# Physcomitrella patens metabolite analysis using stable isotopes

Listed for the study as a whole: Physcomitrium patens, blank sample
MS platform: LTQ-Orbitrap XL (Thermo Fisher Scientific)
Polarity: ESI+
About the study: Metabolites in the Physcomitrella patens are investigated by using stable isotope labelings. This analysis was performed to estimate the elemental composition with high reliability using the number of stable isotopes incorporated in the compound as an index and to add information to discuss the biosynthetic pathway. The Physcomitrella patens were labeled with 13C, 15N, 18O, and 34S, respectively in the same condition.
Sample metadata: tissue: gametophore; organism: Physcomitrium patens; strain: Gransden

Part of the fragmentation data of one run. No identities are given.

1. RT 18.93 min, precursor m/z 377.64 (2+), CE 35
369.82:100 318.33:21 309.34:11 355.78:4 635.18:3 220.16:3 364.82:2 617.13:2 519.19:2 325.18:2 636.20:1 122.05:1

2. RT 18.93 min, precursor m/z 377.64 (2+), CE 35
369.66:100 370.29:91 318.18:30 318.83:17 309.35:16 635.14:8 364.90:7 355.90:6 519.21:4 636.11:3 220.15:3 617.14:3 346.71:3 325.33:2 122.03:2 498.17:2 334.06:2 618.16:2 356.80:1 310.27:1 480.17:1 520.20:1 334.98:1

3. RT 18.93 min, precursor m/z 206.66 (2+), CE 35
130.06:100 131.07:70 225.21:64 224.22:55 126.09:21 226.21:21 132.14:20 127.16:12 241.23:9 342.25:7 173.15:6 240.27:6 174.29:4 343.26:4 284.21:4 227.21:3 133.10:3 242.28:3 283.24:3 72.10:3 344.36:2 128.15:2 175.17:1 190.15:1 341.26:1 285.19:1 189.15:1 142.10:1 73.14:1

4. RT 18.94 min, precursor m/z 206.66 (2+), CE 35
131.06:100 130.06:82 225.22:77 226.22:58 132.07:53 224.24:39 126.07:22 127.12:18 227.32:17 133.18:16 343.26:9 174.23:9 242.25:8 241.28:8 128.12:5 173.11:4 240.25:4 175.25:4 285.21:3 342.38:3 284.22:3 243.27:3 344.30:3 72.05:3 134.15:2 283.16:2 73.06:2 228.26:1 149.18:1 345.25:1 244.21:1 286.25:1 190.08:1 142.46:1

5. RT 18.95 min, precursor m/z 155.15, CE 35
73.03:100 74.07:4 155.20:3 83.17:1

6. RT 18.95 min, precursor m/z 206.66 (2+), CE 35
130.07:100 224.25:66 126.13:17 225.22:13 131.10:12 240.20:8 173.29:7 341.25:6 282.98:3 127.13:2 72.14:2 241.20:2 342.39:2 189.18:2 284.13:1 174.27:1

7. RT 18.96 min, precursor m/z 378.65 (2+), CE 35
369.87:100 318.25:27 369.26:20 309.26:11 364.70:5 635.16:5 355.61:4 364.08:3 617.25:3 519.18:3 220.10:2 346.86:2 365.34:2 303.39:2 325.35:1 360.21:1 317.34:1 334.13:1 356.29:1 636.23:1 122.06:1

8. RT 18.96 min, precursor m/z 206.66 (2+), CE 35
130.03:100 131.06:82 225.19:70 224.17:56 126.08:21 226.25:21 132.11:17 127.09:11 241.27:10 173.26:7 342.20:6 174.21:6 240.26:5 343.40:4 227.23:4 242.21:4 133.18:4 72.01:4 284.18:3 283.18:2 341.39:2 344.19:1 128.20:1 175.30:1 190.05:1

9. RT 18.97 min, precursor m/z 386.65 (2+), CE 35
377.72:100 363.77:4 535.13:2 220.15:2 326.29:1 372.66:1 355.96:1

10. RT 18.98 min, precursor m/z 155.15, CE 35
73.03:100 74.08:3 155.20:2

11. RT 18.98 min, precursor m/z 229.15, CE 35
212.12:100 100.09:48 183.14:9 83.13:1

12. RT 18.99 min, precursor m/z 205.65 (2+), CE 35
130.02:100 224.21:68 126.10:17 225.25:13 131.13:12 240.15:7 173.21:6 341.29:6 283.19:3 241.15:3 342.31:2 189.15:2 127.16:1 72.07:1

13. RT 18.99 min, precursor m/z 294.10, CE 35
162.12:100 278.18:20 163.20:7 204.19:4 279.28:3 147.17:2 230.16:2 174.12:1 260.11:1

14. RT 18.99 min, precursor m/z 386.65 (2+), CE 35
377.76:100 363.76:3 372.65:1 326.17:1 220.27:1 535.14:1

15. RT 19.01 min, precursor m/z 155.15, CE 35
73.01:100 74.04:4 155.20:3 83.06:1

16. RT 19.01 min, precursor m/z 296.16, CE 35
162.08:100 278.20:21 163.13:6 204.15:3 147.13:3 279.32:2 234.21:2 230.22:2 296.23:1 260.23:1

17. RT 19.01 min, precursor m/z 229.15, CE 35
212.16:100 100.02:49 183.24:8 83.13:2

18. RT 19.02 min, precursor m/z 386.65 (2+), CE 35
377.73:100 363.80:3 220.17:1 535.23:1

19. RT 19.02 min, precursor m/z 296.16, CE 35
163.10:100 162.08:51 279.21:30 164.15:5 235.17:3 231.18:3 280.27:3 205.18:3 148.18:2 261.26:2 175.21:2 147.16:2

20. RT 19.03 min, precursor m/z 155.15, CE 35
73.00:100 74.05:4 155.18:3

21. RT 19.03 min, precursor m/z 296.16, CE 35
162.13:100 278.19:21 163.10:6 204.15:4 147.11:2 279.25:2 230.20:1 260.15:1 174.14:1 296.26:1

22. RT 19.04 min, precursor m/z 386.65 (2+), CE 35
377.71:100 363.79:3 535.16:2 326.38:2 220.15:1 372.78:1

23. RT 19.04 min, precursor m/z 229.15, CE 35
212.13:100 100.08:51 183.26:8 83.07:1

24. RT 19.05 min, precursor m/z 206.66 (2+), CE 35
130.04:100 224.21:76 225.23:15 126.10:14 131.08:13 240.18:9 173.15:8 341.28:6 283.19:3 342.43:3 241.22:2 72.06:2 127.09:1 174.25:1

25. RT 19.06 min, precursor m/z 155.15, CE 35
73.04:100 74.06:5 155.10:1

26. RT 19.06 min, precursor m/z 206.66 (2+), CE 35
130.05:100 224.18:78 225.25:16 126.15:15 131.15:13 240.16:9 173.19:7 341.33:6 342.36:3 283.12:2 241.26:2 72.01:2 127.19:1 174.16:1

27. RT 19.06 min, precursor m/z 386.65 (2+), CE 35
377.68:100 363.84:4 535.17:2 220.10:2 326.14:1 372.67:1

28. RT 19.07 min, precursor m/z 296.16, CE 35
162.07:100 278.19:19 163.12:7 204.15:3 147.20:3 230.17:3 279.21:2 260.16:1 234.23:1 174.05:1

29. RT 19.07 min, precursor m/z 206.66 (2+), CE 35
130.05:100 131.07:77 225.19:77 224.22:55 226.24:26 132.08:20 126.10:16 241.18:9 127.12:8 173.22:6 342.37:6 174.25:5 343.31:5 240.23:5 341.72:4 242.26:3 227.19:3 133.05:2 72.12:2 283.27:2 175.23:2 284.21:2 128.09:1 285.28:1 344.30:1

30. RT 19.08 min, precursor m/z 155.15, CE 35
73.10:100 74.06:3 155.18:2

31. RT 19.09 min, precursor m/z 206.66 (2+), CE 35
130.06:100 224.24:77 225.24:17 131.04:13 126.13:13 240.23:9 173.18:7 341.32:5 283.09:3 342.34:3 241.21:2 72.10:2 127.18:1 174.25:1

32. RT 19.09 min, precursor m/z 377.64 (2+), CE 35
369.81:100 318.27:5 309.28:4 364.53:1 519.21:1 617.17:1

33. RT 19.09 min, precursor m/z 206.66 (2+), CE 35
130.04:100 225.19:78 131.08:77 224.22:55 226.24:23 132.09:20 126.10:17 241.17:11 173.22:9 127.15:8 342.29:7 174.18:6 240.21:5 343.35:5 227.25:5 242.24:3 133.09:3 72.04:2 344.44:2 175.27:2 284.20:2 285.14:2 128.22:1 282.73:1 341.56:1 190.12:1

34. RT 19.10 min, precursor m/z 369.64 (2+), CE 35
360.86:100 301.33:54 346.82:18 292.30:15 555.33:10 309.01:9 468.17:9 331.13:8 271.07:7 287.27:7 164.12:6 343.86:5 556.43:4 150.19:4 352.62:4 351.35:3 321.90:3 278.35:3 583.12:3 138.20:3 338.89:3 284.27:3 573.19:3 220.17:3 317.16:2 279.39:2 469.18:2 309.87:2 122.02:2 235.18:2 332.30:2 272.23:2 295.54:2 338.03:2 589.18:1 539.07:1

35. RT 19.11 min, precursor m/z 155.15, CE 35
73.00:100 74.08:4 155.10:2

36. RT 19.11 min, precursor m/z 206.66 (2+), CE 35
130.07:100 224.25:74 225.19:17 126.21:13 131.03:13 240.20:8 173.17:7 341.29:7 342.34:3 241.19:3 283.08:2 72.16:2 174.12:2 127.19:1

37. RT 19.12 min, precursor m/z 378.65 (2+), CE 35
369.80:100 318.17:5 309.28:4 355.80:2 519.22:1 364.56:1

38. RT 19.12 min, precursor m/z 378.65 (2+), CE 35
369.95:100 318.33:5 309.17:2 309.83:1

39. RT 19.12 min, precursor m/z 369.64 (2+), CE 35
360.86:100 301.27:56 346.88:20 309.03:10 468.15:10 292.37:10 555.30:10 331.10:8 164.08:7 271.22:5 287.19:5 150.13:4 343.86:4 352.62:4 309.74:3 556.29:3 220.14:3 284.36:3 138.22:3 332.20:3 287.87:3 337.76:2 122.06:2 469.29:2 351.46:2 573.13:2 317.51:2 339.06:2 272.15:2 235.11:2 262.32:2 583.20:2 557.18:2 240.33:2 355.96:2 132.02:2

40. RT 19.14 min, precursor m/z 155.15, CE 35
73.01:100 74.00:4 155.22:2
